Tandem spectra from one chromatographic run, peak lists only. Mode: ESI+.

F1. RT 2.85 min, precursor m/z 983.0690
210.071 (163), 449.032 (181), 485.068 (175), 521.105 (173), 523.507 (150), 535.163 (199), 555.022 (187), 586.994 (155), 590.183 (187), 603.890 (159), 623.119 (238), 673.573 (167), 695.636 (197), 750.250 (147), 811.583 (201), 922.007 (999), 923.013 (399), 943.962 (144)

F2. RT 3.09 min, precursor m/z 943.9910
290.074 (200), 336.018 (154), 342.090 (173), 352.147 (147), 424.975 (140), 480.488 (416), 498.713 (198), 535.137 (154), 587.004 (249), 647.662 (143), 651.588 (152), 665.006 (163), 736.884 (136), 746.078 (179), 775.089 (143), 790.029 (171), 902.033 (136), 943.986 (999)

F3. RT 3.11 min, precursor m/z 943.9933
311.159 (139), 319.108 (129), 382.091 (156), 417.305 (151), 424.478 (135), 424.973 (133), 438.221 (120), 498.482 (129), 508.001 (126), 536.050 (117), 538.516 (130), 574.956 (149), 580.583 (124), 582.534 (133), 613.195 (147), 617.564 (137), 720.203 (120), 943.988 (999)

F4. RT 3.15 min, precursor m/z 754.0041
235.169 (92), 281.112 (96), 335.083 (90), 387.115 (108), 422.118 (93), 429.180 (105), 461.052 (100), 487.930 (88), 510.126 (86), 522.109 (124), 525.593 (89), 586.693 (151), 611.661 (113), 620.103 (81), 711.955 (999), 712.951 (119), 713.958 (483), 752.409 (110)

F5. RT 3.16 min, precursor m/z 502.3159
216.146 (77), 227.109 (75), 279.101 (91), 291.101 (103), 298.991 (103), 339.155 (75), 404.090 (137), 418.261 (79), 439.149 (72), 456.302 (195), 457.315 (127), 474.277 (76), 482.272 (90), 484.310 (308), 485.322 (139), 499.271 (91), 500.304 (223), 502.316 (999)

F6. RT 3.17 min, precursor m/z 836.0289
338.119 (165), 511.182 (174), 517.136 (141), 526.137 (141), 531.161 (163), 545.647 (174), 577.173 (141), 580.036 (139), 589.308 (203), 594.221 (157), 600.858 (284), 614.594 (212), 660.262 (152), 676.207 (154), 690.529 (152), 808.011 (793), 808.997 (503), 836.032 (999)

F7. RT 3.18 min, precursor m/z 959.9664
295.045 (200), 321.131 (130), 335.959 (124), 351.158 (123), 398.100 (138), 460.064 (135), 461.253 (123), 572.645 (191), 578.983 (121), 624.059 (179), 659.197 (126), 664.203 (164), 674.070 (202), 678.201 (129), 704.260 (132), 721.042 (180), 787.210 (164), 957.993 (999)

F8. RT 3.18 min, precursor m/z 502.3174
183.123 (698), 191.070 (562), 202.012 (594), 214.067 (587), 219.102 (562), 242.116 (875), 262.052 (640), 265.163 (587), 291.050 (581), 311.150 (927), 325.103 (555), 336.096 (959), 380.098 (633), 421.294 (659), 427.073 (653), 438.294 (581), 484.307 (999), 500.267 (581)

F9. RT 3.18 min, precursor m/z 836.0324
201.051 (84), 259.058 (79), 395.135 (71), 415.274 (83), 430.304 (73), 459.701 (140), 466.089 (72), 485.570 (97), 500.135 (78), 516.525 (85), 520.624 (73), 558.526 (115), 563.964 (96), 651.896 (77), 671.977 (79), 808.002 (999), 808.995 (317), 836.026 (411)

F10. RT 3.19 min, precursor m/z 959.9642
285.122 (126), 294.028 (166), 345.076 (150), 429.023 (215), 495.165 (112), 498.493 (120), 511.075 (133), 531.137 (144), 551.106 (137), 574.189 (125), 683.125 (108), 699.654 (112), 711.236 (110), 734.237 (116), 738.168 (110), 791.669 (145), 941.539 (120), 957.990 (999)

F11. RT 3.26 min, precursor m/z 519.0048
189.126 (427), 190.131 (201), 231.138 (220), 245.120 (193), 248.119 (207), 256.096 (191), 269.192 (195), 271.127 (232), 273.155 (201), 301.080 (213), 324.148 (187), 333.100 (207), 442.483 (228), 457.245 (234), 486.246 (298), 500.322 (189), 516.292 (999), 517.287 (356)

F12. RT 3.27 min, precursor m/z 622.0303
195.082 (107), 209.129 (212), 213.127 (215), 227.000 (121), 262.072 (133), 277.138 (129), 311.944 (117), 318.155 (169), 328.132 (112), 379.289 (178), 384.019 (123), 385.145 (117), 391.062 (112), 407.262 (121), 453.045 (134), 479.170 (107), 558.129 (111), 622.030 (999)

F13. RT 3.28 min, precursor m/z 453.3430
185.095 (179), 187.088 (253), 209.166 (480), 210.088 (257), 210.148 (271), 217.166 (253), 245.065 (372), 251.109 (175), 251.155 (183), 285.034 (181), 307.148 (309), 335.243 (290), 382.006 (193), 389.146 (179), 422.042 (171), 435.334 (231), 451.232 (179), 453.347 (999)

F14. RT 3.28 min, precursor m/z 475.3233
185.098 (380), 189.091 (411), 198.038 (357), 222.141 (999), 229.118 (362), 233.140 (429), 273.100 (448), 299.166 (366), 322.112 (520), 325.090 (398), 327.073 (456), 395.261 (375), 400.291 (375), 413.281 (416), 421.097 (461), 424.673 (642), 453.323 (556), 473.206 (380)

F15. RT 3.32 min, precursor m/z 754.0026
253.152 (91), 283.068 (103), 290.110 (82), 313.117 (104), 322.122 (94), 347.141 (81), 382.079 (80), 397.066 (98), 409.132 (100), 490.035 (87), 496.587 (184), 535.206 (107), 604.562 (81), 703.159 (84), 708.013 (81), 711.954 (999), 712.953 (112), 713.963 (222)

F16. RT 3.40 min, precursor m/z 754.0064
249.079 (180), 259.098 (194), 281.110 (184), 320.105 (159), 362.061 (211), 377.215 (198), 437.141 (165), 438.045 (173), 501.036 (180), 502.182 (220), 511.129 (192), 528.197 (215), 539.872 (213), 605.151 (161), 622.273 (180), 711.959 (999), 712.962 (232), 713.955 (460)

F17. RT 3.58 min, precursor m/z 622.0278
264.102 (186), 289.949 (130), 329.103 (173), 329.168 (237), 338.099 (125), 350.243 (160), 409.030 (142), 409.233 (130), 456.210 (141), 470.196 (138), 477.996 (121), 540.008 (293), 541.000 (192), 555.254 (118), 558.002 (192), 598.772 (127), 620.336 (142), 622.026 (999)

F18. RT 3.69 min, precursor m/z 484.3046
183.114 (59), 193.121 (58), 203.081 (64), 203.141 (62), 231.115 (68), 275.074 (87), 287.068 (64), 321.182 (74), 326.247 (61), 333.769 (71), 354.036 (58), 406.073 (76), 440.314 (102), 441.320 (76), 466.299 (218), 468.316 (96), 482.246 (76), 484.306 (999)

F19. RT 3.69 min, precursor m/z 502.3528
182.998 (229), 185.134 (270), 215.143 (163), 225.155 (385), 239.119 (157), 258.155 (168), 265.144 (173), 280.099 (168), 283.031 (161), 297.106 (152), 305.140 (207), 322.032 (192), 325.173 (173), 327.148 (152), 352.014 (192), 361.183 (159), 499.289 (222), 502.350 (999)

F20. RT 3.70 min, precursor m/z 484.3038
229.127 (88), 245.154 (65), 261.122 (71), 280.145 (70), 283.022 (68), 287.125 (126), 301.069 (58), 305.059 (56), 381.002 (60), 402.264 (58), 438.318 (55), 440.308 (69), 467.292 (68), 468.262 (65), 468.321 (146), 469.313 (71), 482.279 (75), 484.305 (999)

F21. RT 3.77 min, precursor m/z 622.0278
295.027 (123), 301.140 (143), 333.186 (125), 380.178 (125), 425.304 (172), 426.129 (135), 477.675 (110), 480.135 (110), 487.255 (149), 489.151 (160), 491.799 (116), 495.989 (151), 512.098 (140), 529.138 (129), 555.261 (111), 585.831 (161), 609.290 (117), 622.029 (999)

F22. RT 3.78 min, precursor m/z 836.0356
205.072 (139), 352.653 (162), 398.180 (141), 415.170 (139), 438.202 (179), 473.178 (146), 481.309 (142), 508.152 (142), 556.288 (167), 608.077 (141), 657.182 (158), 752.241 (170), 766.246 (153), 807.997 (811), 810.010 (141), 825.533 (144), 833.261 (146), 836.026 (999)

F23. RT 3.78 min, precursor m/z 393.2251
191.143 (101), 203.016 (105), 210.153 (106), 219.132 (112), 220.091 (151), 231.091 (127), 231.141 (161), 267.159 (999), 268.161 (173), 273.073 (136), 304.115 (117), 305.129 (108), 311.124 (112), 313.253 (117), 348.258 (138), 364.205 (131), 391.209 (150), 393.221 (134)

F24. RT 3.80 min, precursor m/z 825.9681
213.110 (64), 352.089 (69), 362.159 (70), 383.198 (67), 406.113 (69), 467.564 (83), 498.150 (74), 539.299 (64), 554.690 (71), 639.184 (84), 646.752 (74), 650.691 (71), 699.120 (68), 719.163 (80), 736.353 (65), 822.014 (71), 823.009 (66), 825.969 (999)

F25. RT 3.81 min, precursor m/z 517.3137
187.115 (230), 197.127 (290), 199.139 (214), 209.127 (360), 209.164 (238), 215.150 (220), 227.141 (283), 273.168 (263), 285.173 (236), 319.198 (221), 399.250 (351), 451.281 (254), 455.311 (270), 481.305 (317), 483.328 (452), 499.292 (436), 500.305 (311), 517.310 (999)

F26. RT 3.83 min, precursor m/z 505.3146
173.096 (134), 185.096 (161), 191.140 (126), 203.141 (183), 204.112 (199), 205.159 (129), 221.124 (147), 233.113 (222), 298.151 (157), 325.180 (129), 385.157 (158), 421.279 (184), 443.248 (165), 470.205 (179), 502.353 (999), 503.257 (132), 503.353 (526), 505.313 (139)

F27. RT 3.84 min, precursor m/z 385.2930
179.109 (80), 195.112 (77), 197.127 (85), 201.807 (89), 224.156 (87), 233.004 (91), 263.755 (86), 271.097 (90), 273.027 (87), 274.145 (81), 293.170 (127), 311.053 (104), 321.144 (81), 321.197 (93), 331.214 (90), 351.190 (102), 383.131 (109), 385.293 (999)

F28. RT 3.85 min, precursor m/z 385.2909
215.141 (47), 217.149 (54), 226.173 (75), 239.073 (59), 242.901 (63), 246.151 (56), 250.075 (64), 253.107 (68), 258.148 (62), 291.068 (54), 305.215 (51), 339.051 (47), 339.179 (79), 348.120 (47), 351.183 (47), 367.283 (55), 383.325 (59), 385.292 (999)

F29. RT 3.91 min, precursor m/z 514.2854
199.108 (507), 204.102 (497), 235.146 (532), 271.145 (591), 277.096 (606), 293.130 (492), 311.114 (502), 333.235 (482), 335.239 (964), 353.248 (567), 417.259 (517), 430.277 (581), 461.264 (631), 469.277 (487), 481.298 (949), 496.276 (795), 512.328 (760), 514.288 (999)

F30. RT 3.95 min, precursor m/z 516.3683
175.110 (171), 213.163 (143), 215.144 (204), 219.100 (206), 257.128 (153), 301.138 (133), 318.082 (135), 331.184 (145), 351.147 (138), 390.254 (141), 481.294 (172), 485.340 (222), 490.268 (131), 498.284 (157), 498.353 (189), 499.280 (178), 514.281 (140), 516.369 (999)

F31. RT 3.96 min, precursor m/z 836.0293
239.083 (144), 325.040 (131), 377.043 (134), 397.207 (118), 439.278 (148), 479.282 (153), 513.284 (119), 533.290 (147), 545.263 (121), 557.299 (125), 564.344 (128), 602.987 (184), 627.268 (132), 675.977 (243), 709.193 (122), 801.340 (141), 808.001 (999), 810.029 (147)

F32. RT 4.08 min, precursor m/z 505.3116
189.129 (222), 191.150 (247), 201.131 (452), 205.126 (355), 229.132 (247), 239.137 (389), 257.120 (219), 259.142 (295), 263.172 (393), 321.187 (224), 323.157 (232), 411.227 (314), 449.284 (226), 467.242 (247), 468.274 (265), 502.279 (309), 502.352 (999), 503.353 (838)

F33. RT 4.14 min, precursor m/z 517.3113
183.114 (557), 185.093 (767), 185.130 (666), 187.149 (741), 199.147 (669), 203.145 (999), 219.181 (539), 241.169 (554), 259.135 (625), 269.149 (535), 277.143 (887), 335.239 (584), 391.297 (483), 417.238 (610), 420.261 (681), 437.270 (774), 455.278 (759), 515.281 (460)

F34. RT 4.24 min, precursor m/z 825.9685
209.086 (69), 269.076 (67), 288.048 (76), 293.211 (94), 329.180 (62), 365.057 (71), 375.766 (67), 431.292 (69), 475.260 (67), 532.178 (64), 549.169 (67), 595.287 (87), 739.329 (71), 773.217 (91), 797.848 (67), 822.014 (83), 823.013 (123), 825.968 (999)

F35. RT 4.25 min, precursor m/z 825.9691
296.128 (80), 309.188 (89), 312.037 (77), 347.242 (90), 363.121 (90), 397.131 (85), 410.281 (73), 421.259 (78), 449.114 (82), 485.314 (93), 503.235 (86), 582.943 (114), 679.138 (78), 695.322 (80), 808.458 (82), 823.015 (146), 823.479 (78), 825.966 (999)

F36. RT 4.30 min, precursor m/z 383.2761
189.127 (83), 203.107 (69), 204.136 (70), 213.120 (75), 225.127 (104), 234.192 (74), 257.158 (91), 263.059 (82), 265.154 (76), 271.053 (77), 309.117 (100), 313.202 (88), 316.141 (112), 324.106 (73), 327.164 (70), 332.138 (93), 348.161 (69), 383.276 (999)

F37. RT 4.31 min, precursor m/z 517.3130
187.113 (635), 191.143 (540), 201.094 (501), 211.109 (453), 261.170 (415), 379.225 (456), 421.281 (438), 424.206 (456), 437.263 (483), 455.264 (456), 471.311 (495), 483.274 (537), 485.352 (999), 486.358 (447), 499.269 (540), 501.329 (438), 515.293 (477), 517.311 (752)

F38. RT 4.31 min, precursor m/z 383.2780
197.097 (119), 209.050 (105), 220.059 (173), 240.062 (105), 253.091 (108), 255.172 (102), 263.100 (161), 275.170 (114), 279.050 (117), 289.086 (169), 303.204 (146), 321.175 (128), 331.216 (196), 335.248 (119), 365.191 (118), 381.191 (215), 381.226 (159), 383.278 (999)

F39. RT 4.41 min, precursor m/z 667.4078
189.157 (225), 242.091 (176), 245.155 (254), 288.125 (176), 308.209 (183), 405.315 (602), 421.316 (225), 434.317 (240), 451.323 (375), 452.328 (174), 470.328 (264), 495.184 (194), 503.335 (999), 504.350 (270), 527.216 (213), 530.843 (181), 531.601 (217), 647.228 (196)

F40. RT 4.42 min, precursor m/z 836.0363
223.102 (149), 293.130 (147), 303.080 (154), 317.177 (160), 372.234 (149), 412.205 (158), 470.306 (180), 511.317 (170), 544.697 (187), 555.101 (172), 561.145 (149), 579.327 (149), 591.135 (233), 664.211 (158), 688.296 (152), 747.776 (203), 807.994 (479), 836.032 (999)

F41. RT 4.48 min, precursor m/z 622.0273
205.157 (108), 222.010 (104), 261.108 (133), 305.179 (115), 310.957 (108), 386.073 (106), 469.274 (105), 515.299 (118), 549.220 (112), 553.773 (108), 554.211 (104), 554.963 (157), 574.291 (126), 583.276 (146), 601.183 (121), 619.211 (105), 619.362 (104), 622.025 (999)

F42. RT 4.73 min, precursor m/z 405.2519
189.096 (144), 209.132 (138), 214.121 (999), 215.124 (410), 231.069 (125), 232.146 (135), 241.051 (150), 253.199 (169), 261.167 (138), 286.108 (131), 287.198 (125), 313.202 (120), 323.252 (169), 333.223 (157), 349.196 (121), 351.237 (327), 371.226 (120), 395.147 (135)

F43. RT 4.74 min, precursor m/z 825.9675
214.121 (68), 257.077 (63), 274.097 (85), 343.093 (65), 359.184 (65), 367.032 (71), 369.066 (117), 408.166 (66), 438.172 (63), 484.177 (70), 495.720 (89), 505.270 (97), 535.147 (66), 631.250 (71), 705.838 (67), 794.354 (102), 822.002 (86), 825.962 (999)

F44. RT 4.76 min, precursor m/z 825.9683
311.192 (79), 331.260 (73), 351.184 (78), 459.272 (83), 459.308 (99), 470.119 (78), 470.922 (91), 481.222 (82), 513.359 (81), 520.673 (85), 541.417 (94), 584.235 (82), 588.316 (82), 644.305 (84), 674.859 (96), 675.148 (87), 701.398 (85), 825.968 (999)

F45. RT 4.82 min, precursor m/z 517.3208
173.133 (190), 185.131 (193), 191.141 (424), 203.144 (273), 205.129 (199), 208.066 (164), 215.181 (287), 217.121 (200), 235.132 (160), 263.130 (214), 320.240 (192), 321.259 (209), 339.269 (451), 464.281 (999), 465.283 (255), 466.275 (250), 483.308 (248), 499.304 (475)

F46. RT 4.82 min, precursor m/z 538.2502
187.114 (85), 192.142 (75), 215.141 (117), 232.033 (65), 233.158 (56), 261.175 (56), 285.189 (57), 295.114 (67), 360.202 (87), 390.137 (60), 421.077 (68), 439.231 (81), 499.300 (111), 502.231 (164), 504.330 (78), 520.243 (63), 521.247 (126), 538.250 (999)

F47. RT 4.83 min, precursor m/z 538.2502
191.157 (137), 203.169 (139), 205.101 (126), 237.154 (129), 255.037 (134), 265.138 (174), 317.250 (121), 323.194 (131), 329.137 (113), 395.478 (125), 429.272 (116), 439.714 (125), 451.488 (165), 478.879 (125), 501.319 (192), 502.345 (133), 536.230 (130), 538.251 (999)

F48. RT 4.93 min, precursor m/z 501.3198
185.130 (133), 187.150 (127), 203.142 (266), 205.154 (147), 211.109 (167), 211.151 (143), 215.142 (205), 217.157 (173), 231.139 (230), 233.152 (134), 433.945 (131), 437.308 (162), 450.311 (135), 455.311 (168), 465.302 (305), 483.305 (224), 499.275 (175), 501.317 (999)

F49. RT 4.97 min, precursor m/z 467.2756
203.142 (325), 204.106 (215), 211.154 (197), 221.075 (205), 225.165 (185), 230.085 (187), 247.122 (195), 251.196 (241), 285.185 (199), 289.178 (229), 343.250 (205), 344.152 (193), 359.221 (187), 398.054 (197), 403.275 (265), 435.143 (187), 465.287 (189), 467.272 (999)

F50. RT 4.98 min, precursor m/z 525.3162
195.100 (128), 205.086 (120), 217.162 (160), 225.131 (113), 231.137 (100), 251.182 (158), 363.188 (133), 380.283 (105), 381.327 (99), 397.236 (127), 416.698 (105), 435.285 (103), 458.346 (96), 468.319 (100), 500.281 (95), 505.261 (110), 523.264 (137), 525.318 (999)

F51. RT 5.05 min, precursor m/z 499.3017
173.130 (469), 185.133 (558), 187.147 (999), 204.074 (437), 205.167 (501), 225.159 (611), 243.178 (501), 251.160 (599), 261.150 (518), 264.181 (554), 272.171 (437), 403.304 (441), 421.304 (485), 453.292 (615), 457.335 (603), 473.287 (441), 483.312 (963), 497.315 (639)

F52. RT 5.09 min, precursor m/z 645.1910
207.137 (68), 233.129 (63), 236.051 (73), 337.227 (65), 377.162 (60), 432.251 (68), 435.340 (72), 451.331 (70), 464.292 (77), 474.198 (72), 487.335 (213), 511.272 (59), 512.142 (91), 514.987 (58), 593.202 (68), 599.007 (60), 621.298 (75), 645.193 (999)

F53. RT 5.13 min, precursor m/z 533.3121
184.070 (324), 191.141 (541), 205.088 (252), 237.144 (298), 259.129 (999), 326.182 (224), 343.194 (259), 407.290 (295), 433.264 (230), 451.296 (340), 454.297 (236), 463.283 (295), 481.286 (228), 484.816 (265), 485.286 (240), 515.248 (269), 531.332 (314), 531.364 (322)

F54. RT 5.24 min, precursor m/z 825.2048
225.996 (420), 255.068 (325), 287.063 (329), 410.172 (432), 425.241 (396), 429.300 (373), 457.195 (491), 459.337 (357), 482.211 (468), 514.224 (380), 515.296 (380), 569.224 (420), 587.330 (337), 628.223 (365), 662.144 (432), 705.636 (432), 729.794 (511), 822.015 (999)

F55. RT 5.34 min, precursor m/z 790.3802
267.123 (418), 268.121 (146), 281.097 (114), 289.127 (83), 387.182 (999), 388.186 (378), 402.204 (82), 404.198 (98), 409.160 (611), 421.225 (79), 423.666 (74), 471.285 (78), 497.230 (84), 541.050 (76), 659.306 (77), 671.359 (74), 699.229 (71), 770.471 (80)

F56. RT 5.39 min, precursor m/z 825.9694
203.105 (122), 227.076 (90), 319.152 (87), 332.171 (118), 404.203 (127), 410.181 (85), 423.248 (106), 432.160 (103), 477.054 (92), 545.272 (89), 556.352 (92), 562.180 (149), 664.229 (88), 666.062 (88), 683.821 (130), 754.257 (89), 822.023 (254), 825.970 (999)

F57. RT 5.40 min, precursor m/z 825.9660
176.124 (110), 211.082 (111), 295.047 (95), 345.274 (83), 365.237 (76), 378.232 (84), 403.134 (95), 453.209 (116), 569.739 (79), 582.706 (86), 672.925 (82), 717.255 (92), 780.034 (93), 808.460 (94), 822.019 (188), 822.442 (82), 823.005 (85), 825.962 (999)

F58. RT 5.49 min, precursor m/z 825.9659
229.083 (132), 377.210 (83), 387.128 (77), 388.027 (97), 415.182 (96), 432.166 (107), 485.137 (154), 505.056 (122), 508.663 (93), 542.122 (88), 569.941 (81), 604.434 (92), 639.192 (87), 672.793 (99), 673.173 (78), 699.270 (78), 822.014 (120), 825.971 (999)

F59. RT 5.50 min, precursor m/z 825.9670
203.145 (90), 205.158 (103), 213.083 (97), 236.061 (100), 263.170 (104), 293.131 (98), 317.176 (95), 383.216 (94), 423.244 (101), 426.506 (103), 430.783 (135), 448.233 (89), 486.921 (102), 576.221 (84), 672.103 (89), 808.302 (85), 822.010 (271), 825.965 (999)

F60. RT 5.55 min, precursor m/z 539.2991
197.046 (129), 201.125 (154), 201.170 (171), 205.195 (155), 247.166 (135), 250.167 (145), 312.216 (148), 324.198 (134), 349.173 (140), 421.183 (191), 427.076 (134), 440.253 (137), 442.192 (152), 481.226 (158), 521.286 (250), 523.213 (149), 537.325 (189), 539.307 (999)

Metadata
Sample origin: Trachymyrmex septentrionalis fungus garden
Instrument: maXis
Method: C18 reversed phase, ESI, maXis Q-TOF
Extract: dichloromethane/methanol
Material: fungus garden
Data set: NSF T septentrionalis Fungus Gardens Extracts 01
